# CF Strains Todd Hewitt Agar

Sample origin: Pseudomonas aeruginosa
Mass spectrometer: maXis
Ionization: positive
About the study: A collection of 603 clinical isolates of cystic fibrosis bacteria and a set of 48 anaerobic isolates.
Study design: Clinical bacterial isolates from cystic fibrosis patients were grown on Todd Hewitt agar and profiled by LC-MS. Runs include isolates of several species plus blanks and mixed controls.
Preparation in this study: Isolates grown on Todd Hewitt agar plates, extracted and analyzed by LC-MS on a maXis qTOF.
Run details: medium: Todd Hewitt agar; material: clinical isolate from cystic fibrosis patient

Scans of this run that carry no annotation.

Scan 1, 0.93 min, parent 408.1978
strong (>30%): 181.0973
medium (5-30%): 72.9746 107.0514 110.0757 111.0411 125.0682 128.1104 133.0666 141.1072 159.0701 223.0332 230.1409 245.0957 256.1661

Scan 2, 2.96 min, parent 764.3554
strong (>30%): 260.1220 764.3622
medium (5-30%): 215.1373 244.1302 314.1762 332.1425 373.1985 417.2461 455.2086 606.2534 692.3387 760.3661 761.8344 762.3631

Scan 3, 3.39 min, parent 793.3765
strong (>30%): 229.1545 244.1284 284.1220 415.2167 416.2226 428.2109 472.2460 673.3346 793.3777
medium (5-30%): 226.1272 316.1535 376.1842 397.2086 674.3248

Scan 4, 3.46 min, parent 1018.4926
strong (>30%): 643.3273 1018.4903
medium (5-30%): 229.1509 397.2108 475.2161 489.2719 490.2663 554.3391 644.3347 742.4182 856.4388 857.4500 965.4617 982.4799

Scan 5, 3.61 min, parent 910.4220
strong (>30%): 440.2496 748.3752 790.3768 791.3841 792.3759 910.4154
medium (5-30%): 229.1491 244.1650 422.1886 572.2706 668.3644 755.3860 874.3970 892.4155

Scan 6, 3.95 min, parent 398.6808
strong (>30%): 86.0969 225.1237 285.1239 326.1436 341.1455 349.1479
medium (5-30%): 186.1242 230.1163 262.1227 271.7181 294.1387 317.1397 340.1399 389.6698

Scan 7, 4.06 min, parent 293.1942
strong (>30%): 194.0854 212.0980 230.1066 248.1160
medium (5-30%): 175.0638 189.0789 193.1222 202.1282 207.0906 211.1312 213.0988 220.1345 231.1098 257.1186

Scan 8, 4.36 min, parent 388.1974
strong (>30%): 99.0849 123.0902 131.0011 133.0775 149.0268 150.0597 167.0475 178.1240 186.1293 194.0553 194.1107 205.1300 229.9432 330.6950

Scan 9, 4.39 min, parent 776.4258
strong (>30%): 245.1149 583.3226 725.4221
medium (5-30%): 215.1383 244.1258 331.1628 344.1843 395.2597 608.3436 626.3587 707.4086 726.4257 727.4265 776.4227

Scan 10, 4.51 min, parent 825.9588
strong (>30%): 344.1800 707.4103 725.4187 726.4213
medium (5-30%): 227.0993 229.1587 331.1624 345.1866 346.1846 583.3209 585.3251 626.3498 708.4146 727.4204

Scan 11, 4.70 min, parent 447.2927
strong (>30%): 447.2909
medium (5-30%): 86.0952 110.0755 116.0720 120.0833 155.0865 194.0838 217.1411 235.1491 255.0476 273.9909 306.1393 329.0787 355.2707

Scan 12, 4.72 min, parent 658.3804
strong (>30%): 245.1142 455.2603 583.3254
medium (5-30%): 100.9759 296.2090 383.1891 403.2283 424.7488 485.4263 501.8161 508.2297 517.8264 584.3292 599.2961

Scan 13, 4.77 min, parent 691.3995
strong (>30%): 199.1052 227.1004 229.1544 344.1774 583.3223 584.3326
medium (5-30%): 118.0842 229.1231 245.1134 387.7035 455.2610 456.2638 474.2798 523.8132

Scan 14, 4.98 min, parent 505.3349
strong (>30%): 505.3362
medium (5-30%): 215.1390 244.0195 247.1222 273.0767 278.1525 287.1158 291.0396 316.0509 323.2230 341.2627 416.2936 442.1926 486.3634

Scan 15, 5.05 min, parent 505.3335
strong (>30%): 505.3302
medium (5-30%): 98.0979 111.0806 174.8918 181.0068 196.9072 224.0254 241.1334 277.9795 304.1417 339.2196 360.2404 413.8425 417.0272

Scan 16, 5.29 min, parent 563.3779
strong (>30%): 563.3788
medium (5-30%): 152.0808 166.9775 167.0223 187.0585 266.7052 272.0724 279.1256 310.0085 310.9578 337.1375 342.1998 412.9096 484.8696

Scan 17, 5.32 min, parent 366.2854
strong (>30%): 233.1884
medium (5-30%): 157.0433 170.9450 184.9898 202.1415 206.0579 217.1598 226.9543 227.0261 260.0561 263.9495 264.1110 269.1325 357.2289

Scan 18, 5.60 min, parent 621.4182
strong (>30%): 621.4211
medium (5-30%): 91.0355 115.0377 123.0796 172.9627 205.9894 211.0300 236.0643 248.9758 259.3257 412.9218 415.9774 457.1785 483.2209

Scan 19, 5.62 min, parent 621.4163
strong (>30%): 621.4166
medium (5-30%): 72.9031 169.0136 174.0960 279.0941 302.2065 326.9245 332.9764 447.0916 452.7969 461.3863 495.0017 539.9969 567.5812

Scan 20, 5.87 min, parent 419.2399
strong (>30%): 419.2390
medium (5-30%): 143.0786 144.9632 157.2025 189.0045 213.0531 216.9883 256.9044 258.0400 271.9638 278.0194 297.0968 298.1566 308.0057

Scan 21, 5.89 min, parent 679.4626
strong (>30%): 679.4606
medium (5-30%): 147.0265 149.0097 151.0062 268.0277 277.0458 391.2777 419.2486 463.2034 471.1610 476.9913 590.1176 608.1451 623.8692

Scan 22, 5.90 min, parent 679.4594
strong (>30%): 679.4593
medium (5-30%): 99.0811 175.1315 252.9437 281.0644 401.0075 411.9529 419.2395 479.8401 530.5055 569.0521 588.0535 608.1804 632.0150

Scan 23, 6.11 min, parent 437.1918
strong (>30%): 437.1945
medium (5-30%): 99.0455 152.1029 179.0096 202.1021 225.9732 246.9756 256.0422 267.1081 303.1207 322.1591 341.2299 391.1393 411.2715

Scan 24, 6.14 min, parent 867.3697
strong (>30%): 453.1679 454.1718
medium (5-30%): 455.1689

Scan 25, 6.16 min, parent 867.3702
strong (>30%): 453.1676 454.1715
medium (5-30%): 455.1677

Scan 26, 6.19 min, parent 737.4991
strong (>30%): 737.5010
medium (5-30%): 176.1325 206.0634 323.1941 339.2127 437.1894 457.3438 490.0615 494.8877 506.1931 534.9786 657.1119 678.2643 713.2096

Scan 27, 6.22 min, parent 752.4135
strong (>30%): 437.1918
medium (5-30%): 132.0500 156.9409 231.0805 232.0858 248.1063 437.2547 438.1956 519.4911 519.9307 523.3041 526.7158 614.8159 691.0389

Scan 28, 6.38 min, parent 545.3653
strong (>30%): 545.3661
medium (5-30%): 81.0579 111.0788 203.0527 266.9000 269.8048 292.0783 306.9395 358.1426 388.8597 397.1474 436.0357 480.1449 485.0097

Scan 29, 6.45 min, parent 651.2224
strong (>30%): 337.1047 338.1067
medium (5-30%): 154.0828 193.9257 229.1487 325.2721 337.1572 339.1172 357.1387 408.9202 433.1472 449.0916 468.4427 484.9483

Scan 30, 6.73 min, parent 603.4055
strong (>30%): 603.4106
medium (5-30%): 197.0720 203.0865 314.0184 325.1377 373.1682 380.0777 401.2103 468.1371 475.1916 488.1843 530.2220 532.2465 561.3906

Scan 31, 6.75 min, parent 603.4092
strong (>30%): 603.4046
medium (5-30%): 131.0015 163.0385 195.1125 265.0618 398.1902 407.2257 439.1840 439.9550 497.1778 531.1056 532.2057 562.3712 601.3023

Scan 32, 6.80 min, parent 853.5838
strong (>30%): 853.5823
medium (5-30%): 117.0913 371.1660 417.8479 431.1011 450.1744 500.2929 518.8614 594.0938 693.4081 721.1468 763.3106 780.9926 808.0056

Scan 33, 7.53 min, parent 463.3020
strong (>30%): 463.3006
medium (5-30%): 157.0767 162.1283 168.0771 171.0280 198.0779 205.1086 209.1080 223.1428 242.9584 251.1603 301.9929 343.2115 407.2733

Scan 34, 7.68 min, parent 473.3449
strong (>30%): 473.3447
medium (5-30%): 132.0799 171.1243 176.0666 185.0817 220.0919 264.1562 272.1707 300.1202 321.1640 392.1595 464.9127
weak (<5%): 228.8987 346.1791

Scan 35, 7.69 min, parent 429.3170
strong (>30%): 429.3177
medium (5-30%): 107.0760 135.0828 167.0452 199.0220 255.2283 295.1849 321.1996 386.1790
weak (<5%): 170.9423 307.9049 329.1613 355.2106 375.2026

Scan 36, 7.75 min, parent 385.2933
strong (>30%): 385.2926
medium (5-30%): 324.3258
weak (<5%): 133.1033 153.0558 164.9174 186.9990 215.0256 217.0505 307.1943 325.3324 328.1024 357.7182 373.3803 383.2299

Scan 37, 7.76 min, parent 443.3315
strong (>30%): 443.3344
medium (5-30%): 95.0507 107.0104 138.0777 151.0727 165.0897 166.0989 181.1157 194.1165 202.1051 283.2554 296.2965 311.0810 355.2185

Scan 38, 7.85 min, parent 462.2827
strong (>30%): 181.1223 208.1328 462.2807
medium (5-30%): 121.1049 125.0792 164.1599 169.8837 190.1235 216.0923 226.1436 290.1323 350.1592 354.0427 402.2548

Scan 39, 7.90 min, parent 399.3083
strong (>30%): 399.3076
medium (5-30%): 86.0970 107.0905 111.0432 130.1610 132.1051 177.1711 210.7673 240.0979 244.9365 272.9749 296.2072 396.2210 397.2391

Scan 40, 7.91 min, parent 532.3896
strong (>30%): 87.0484 89.0511 108.0877 115.0758 117.0898 133.0835 137.1090 166.0910 190.1709 236.1736 290.2053 365.1889 475.2787 532.3894

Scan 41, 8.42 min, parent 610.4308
strong (>30%): 108.0901 121.0583 157.1019 164.0955 166.1314 186.1225 244.1646 277.2091 353.2699 407.2362 443.0024 563.3826
medium (5-30%): 270.7058 408.2357

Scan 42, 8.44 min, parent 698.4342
strong (>30%): 698.4358
medium (5-30%): 151.1504 163.8617 175.0734 241.2354 249.0601 271.0434 299.1942 301.2266 311.1432 353.2542 371.1574 420.2497 638.4098

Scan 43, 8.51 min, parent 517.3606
strong (>30%): 85.1018 105.0674 115.9626 147.0844 167.0940 251.0482 287.0074 305.0888 345.2139 399.2612 402.1622 459.2373 515.3514 517.3629

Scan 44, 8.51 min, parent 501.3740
strong (>30%): 501.3748
medium (5-30%): 123.0860 151.0380 163.0027 165.0956 167.0709 207.1377 211.0730 211.0952 221.0423 344.7894 355.1912 400.2589 499.3552

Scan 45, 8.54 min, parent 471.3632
strong (>30%): 165.0886 181.1196
medium (5-30%): 107.0820 136.0617 150.0915 166.0882 167.1299 182.1212 183.0667 218.1240 259.0916 307.1068 325.2303 469.3154

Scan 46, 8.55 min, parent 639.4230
strong (>30%): 219.1738
medium (5-30%): 219.2113 220.1752 421.2491 422.2586 527.2969 583.3621 584.3649 639.4182
weak (<5%): 163.1110 221.1819

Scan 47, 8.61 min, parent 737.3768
strong (>30%): 679.4124 680.4187
medium (5-30%): 81.0829 164.0059 309.1931 626.4241 679.0200 681.4324 682.4459 689.4355 698.4794 699.3991 734.2798 735.4598

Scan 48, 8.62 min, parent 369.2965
strong (>30%): 324.3232 369.2959
medium (5-30%): 115.9625 128.1072 149.1285 176.0663 193.1869 219.1811 242.1098 244.9545 258.1931 260.1260 311.1815 325.3436

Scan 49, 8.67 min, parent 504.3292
strong (>30%): 181.1145 392.2076 504.3293
medium (5-30%): 106.0623 179.0684 197.0827 216.0993 231.9741 254.1339 280.9344 388.2404 393.2154 417.2839 501.3970

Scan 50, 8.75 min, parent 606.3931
strong (>30%): 548.3516 606.3942
medium (5-30%): 133.0823 188.1120 210.1124 261.1180 287.2297 421.2371 448.7373 492.4361 543.3757 549.3541 603.3837 604.4038

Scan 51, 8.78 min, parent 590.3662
strong (>30%): 280.1546 530.3445 590.3676
medium (5-30%): 223.0971 234.1495 235.1316 244.1343 262.1429 281.1523 336.2115 418.2234 470.3149 478.2427 528.3271

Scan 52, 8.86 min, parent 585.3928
strong (>30%): 237.1621 262.1369 280.1527 298.1697 413.2411 421.2575 422.2520 437.3264 585.3842
medium (5-30%): 83.0858 187.1130 250.1786 283.2607 471.2491

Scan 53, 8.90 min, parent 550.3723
strong (>30%): 189.1289 217.1209 258.1530 276.1608 277.1616 285.0022 299.0614 322.1642 378.2269 550.3706
medium (5-30%): 234.1565 259.1509 355.0713 548.3476

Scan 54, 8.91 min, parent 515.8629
strong (>30%): 99.1224 132.1003 166.0882 177.1098 195.0594 211.0612 213.0760 219.1225 231.0845 237.1092 327.2019 377.2767 427.2629 427.2999

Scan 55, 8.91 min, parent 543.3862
strong (>30%): 543.3842
medium (5-30%): 93.0704 161.0593 182.2205 210.1527 219.1048 231.0784 264.1252 311.2309 363.1745 363.2503 453.3583 540.8338 541.3474

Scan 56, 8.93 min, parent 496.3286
strong (>30%): 225.1232 254.1451 282.2386 283.2618 299.1937 335.2209 411.3209 496.3290
medium (5-30%): 85.1038 133.0811 219.1843 308.1806 336.2196 488.7116

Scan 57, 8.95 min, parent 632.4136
strong (>30%): 632.4155
medium (5-30%): 234.1079 262.1498 387.1474 402.2622 408.1696 460.2648 506.3497 520.2904 522.2871 572.3937 576.4104 629.4109 630.4015

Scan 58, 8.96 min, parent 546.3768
strong (>30%): 546.3777
medium (5-30%): 225.0785 235.1361 258.1476 322.1201 326.1430 377.2003 378.2295 434.2491 435.2520 436.2921 489.3209 543.3874 544.3954

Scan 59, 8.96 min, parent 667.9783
strong (>30%): 117.0942 175.1328 186.1253 215.1432 233.1743 244.1616 361.2070 362.2186 389.2441 417.2769 447.2931 563.3796 607.4301 665.4332

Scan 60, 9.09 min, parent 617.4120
strong (>30%): 557.3857 617.4128
medium (5-30%): 191.8217 293.1532 293.2103 333.1373 334.1238 446.2497 486.9723 535.4381 558.3910 588.3947 591.4221 615.5864

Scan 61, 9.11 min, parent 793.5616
strong (>30%): 793.5601
medium (5-30%): 130.1638 133.0823 197.0820 216.1399 393.3212 413.2363 416.2199 461.2502 489.2341 623.4075 677.5081 789.4893 790.4710

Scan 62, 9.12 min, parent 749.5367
strong (>30%): 749.5368
medium (5-30%): 118.0851 177.1126 184.0724 209.0792 236.1343 289.1635 416.1066 520.6156 525.3538 576.4112 624.1973 693.4294 747.4246

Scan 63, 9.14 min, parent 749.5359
strong (>30%): 749.5363
medium (5-30%): 137.1005 140.0679 177.1156 178.1170 209.0784 253.1494 275.1669 279.1216 287.9348 359.1819 381.1990 555.6033 688.3933

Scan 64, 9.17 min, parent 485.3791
strong (>30%): 485.3813
medium (5-30%): 95.0895 177.1051 180.1099 229.2334 242.1169 242.8475 253.1813 305.1696 426.1882 427.2641 472.7604 482.3480 483.1429

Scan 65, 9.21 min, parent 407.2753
strong (>30%): 295.1503 407.2743
medium (5-30%): 107.0881 135.1148 137.0232 151.1160 170.1060 180.1065 183.0265 262.1433 296.1506 367.9402 401.9305 405.3238

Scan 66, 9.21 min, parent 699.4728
strong (>30%): 117.0921 157.1048 175.1325 186.1239 215.1396 302.2061 334.1647 389.2557 699.4751
medium (5-30%): 133.0876 366.1844 447.2996 621.4278 683.5270

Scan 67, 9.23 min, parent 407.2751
strong (>30%): 295.1492 296.1522 407.2721
medium (5-30%): 94.0259 95.0852 105.0306 107.9683 183.0284 184.0253 199.0215 266.2436 267.1136 291.1643 360.3223

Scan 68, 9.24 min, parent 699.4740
strong (>30%): 699.4715
medium (5-30%): 117.0892 157.1026 186.1204 206.1401 215.1419 244.1708 273.1855 334.1603 335.1674 488.3237 563.3576 683.5165 696.4808

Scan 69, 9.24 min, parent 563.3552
strong (>30%): 451.2254 560.3939 561.3340 563.3556
medium (5-30%): 66.9613 171.9701 176.0583 334.9345 448.2549 449.2605 452.2556 515.3228 546.9247 561.4026

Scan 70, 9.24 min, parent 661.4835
strong (>30%): 661.4810
medium (5-30%): 97.0747 107.9662 149.1333 171.1005 203.1314 219.1339 325.1119 381.2921 385.1903 407.2003 439.1996 495.2627 600.4768

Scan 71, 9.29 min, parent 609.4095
strong (>30%): 89.0623 117.0920 233.1928 291.2160 309.1445 495.2552 547.3616 607.3815 609.4056
medium (5-30%): 107.9665 200.0779 261.1792 302.2108 320.2100

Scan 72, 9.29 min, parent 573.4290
strong (>30%): 573.4339
medium (5-30%): 114.1269 158.0138 158.9648 161.1277 213.1608 236.1284 304.8812 349.1630 362.3193 463.3196 503.4823 562.2861 571.5633

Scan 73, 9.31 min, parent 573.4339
strong (>30%): 573.4334
medium (5-30%): 177.0893 220.9688 224.0944 247.1536 257.1057 314.2830 342.7738 363.1675 442.3224 460.2673 461.2845 462.2910 527.3601

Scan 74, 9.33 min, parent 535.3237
strong (>30%): 211.0608 535.3210
medium (5-30%): 151.0356 165.0556 195.0668 212.0632 213.0780 363.1758 364.1831 365.1739 423.1992 425.2042 475.3111 533.3707

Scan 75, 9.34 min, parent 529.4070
strong (>30%): 529.4059
medium (5-30%): 137.0537 151.0552 165.0459 185.0802 211.0558 249.1983 255.1646 269.1314 315.2383 327.1660 331.2418 374.8867 387.1521

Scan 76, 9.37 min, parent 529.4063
strong (>30%): 185.0813 529.4042
medium (5-30%): 91.0542 95.0872 139.0765 166.0880 167.0734 186.0898 221.0450 221.1100 225.0679 399.2250 507.6021 527.3209

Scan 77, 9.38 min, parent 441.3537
strong (>30%): 441.3539
medium (5-30%): 81.0703 125.0210 139.0447 142.1288 193.0874 211.1016 256.2737 294.1025 328.1875 328.9514 353.2415 373.1637 403.3306

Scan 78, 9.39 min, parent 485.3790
strong (>30%): 485.3789
medium (5-30%): 105.0673 149.0412 164.1517 165.0572 216.9237 241.1024 247.1717 301.2122 348.2453 408.8188 427.3199 460.3793 483.5362

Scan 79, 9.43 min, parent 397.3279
strong (>30%): 397.3259
medium (5-30%): 81.0685 105.0714 109.1054 127.0183 135.1172 137.0885 156.9807 214.2559 231.1961 242.8559 338.3085 363.3978 395.3579

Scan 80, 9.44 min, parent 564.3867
strong (>30%): 258.1322 370.2554 482.3836 504.3630 564.3826
medium (5-30%): 207.1375 282.2891 322.1914 371.2617 392.2407 452.2613 503.3831 504.4429 505.3799

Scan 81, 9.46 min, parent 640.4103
strong (>30%): 637.3972 640.4096
medium (5-30%): 128.0784 200.1241 203.1296 204.1449 206.1323 258.1556 267.0821 271.1094 283.0758 284.8097 338.1580 638.3951

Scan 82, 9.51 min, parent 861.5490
strong (>30%): 415.1738 471.2369 472.2400 527.2969 528.2960 581.2352
medium (5-30%): 259.1736 416.1729 563.2281 619.2889 620.2798 638.2988 675.3516 731.4154

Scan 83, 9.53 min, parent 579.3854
strong (>30%): 465.2447 577.3707 579.3834
medium (5-30%): 99.0472 188.1445 227.2026 303.0194 434.3055 444.4686 448.2485 466.2475 467.2645 518.3792 576.3844

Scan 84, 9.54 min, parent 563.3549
strong (>30%): 391.2092 482.3813 561.3239 563.3530
medium (5-30%): 151.0745 179.0641 197.0874 279.0853 310.3109 370.2567 451.2115 503.3309 504.3398 505.3531

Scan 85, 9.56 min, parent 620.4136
strong (>30%): 620.4106
medium (5-30%): 117.0909 144.0817 166.0910 172.1010 178.2125 188.1049 199.1242 210.1156 484.3841 617.4200 617.4630 617.5112 618.4478

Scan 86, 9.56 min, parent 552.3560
strong (>30%): 165.0551 183.0659 239.0510 437.2021 491.3328 549.3355 550.3387 550.6302 552.3603
medium (5-30%): 377.1906 378.2071 438.2113 439.2307 489.3201

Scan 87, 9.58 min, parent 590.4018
strong (>30%): 590.4036
medium (5-30%): 177.0847 249.1169 265.1813 278.1725 310.3141 311.2945 311.3225 366.1524 478.2779 479.2771 555.5656 587.5472 588.4589

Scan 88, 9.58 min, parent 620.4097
strong (>30%): 618.4304 620.4138
medium (5-30%): 87.0421 89.0606 144.0761 164.1063 166.0876 210.1069 221.1440 278.1426 314.7412 345.1819 419.2313 617.4260

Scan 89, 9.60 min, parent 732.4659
strong (>30%): 732.4664
medium (5-30%): 260.1685 306.1700 307.1726 324.1841 560.3281 620.3462 672.4447 673.4550 728.9932 730.4464
weak (<5%): 251.1295 288.1812 612.4161

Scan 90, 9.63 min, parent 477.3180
strong (>30%): 477.3138
medium (5-30%): 149.0971 165.1544 195.1788 244.1993 253.0667 293.1842 305.1828 307.1098 312.2909 365.1980 366.1981 475.2476 475.2959

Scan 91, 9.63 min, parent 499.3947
strong (>30%): 499.3964
medium (5-30%): 143.0809 183.0802 413.4223 457.2867 478.2295
weak (<5%): 104.1099 173.0510 176.1034 184.1361 241.1058 266.1370 282.2851 299.2320
